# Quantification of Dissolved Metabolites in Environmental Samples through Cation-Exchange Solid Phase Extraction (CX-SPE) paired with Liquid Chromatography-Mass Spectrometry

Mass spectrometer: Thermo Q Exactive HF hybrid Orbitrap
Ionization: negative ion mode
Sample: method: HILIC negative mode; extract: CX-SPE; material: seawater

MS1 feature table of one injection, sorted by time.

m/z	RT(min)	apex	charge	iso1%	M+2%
123.030	18.03	5.3e4	-	-	-
178.073	18.04	3.9e4	-	-	-
134.864	18.11	4.0e4	-	-	-
224.094	18.14	3.7e4	-	-	-
212.016	18.17	5.6e4	-	-	-
118.951	18.17	3.5e4	-	-	-
135.038	18.19	3.6e4	-	-	-
61.005	18.24	5.2e4	-	-	-
240.089	18.24	5.1e4	-	-	-
170.046	18.24	4.1e4	-	-	-
61.010	18.24	3.9e4	-	-	-
188.094	18.27	4.1e4	-	-	-
155.045	18.27	3.9e4	-	-	-
339.905	18.29	3.5e4	-	-	-
96.044	18.40	3.6e4	-	-	-
114.935	18.42	7.9e4	-	-	-
61.017	18.42	6.7e4	-	-	-
166.957	18.44	2.1e5	-	-	-
370.863	18.44	8.2e4	-	-	-
227.105	18.44	7.3e4	-	-	-
119.043	18.44	4.1e4	-	-	-
99.044	18.44	4.0e4	-	-	-
426.860	18.44	3.9e4	-	-	-
138.940	18.44	3.5e4	-	-	-
61.036	18.45	6.4e4	-	-	-
133.013	18.45	6.0e4	-	-	-
196.976	18.45	5.0e4	-	-	-
61.027	18.47	7.0e4	-	-	-
123.030	18.47	4.9e4	-	-	-
224.094	18.47	4.7e4	-	-	-
146.035	18.48	1.6e5	-	-	-
135.055	18.48	1.3e5	-	-	-
161.083	18.48	8.9e4	-	-	-
93.020	18.48	4.8e4	-	-	-
160.051	18.50	2.2e5	-	-	-
90.970	18.50	1.8e5	-	-	-
204.089	18.50	9.7e4	-	-	-
92.032	18.50	8.5e4	-	-	-
174.078	18.50	8.3e4	-	-	-
212.019	18.50	7.8e4	-	-	-
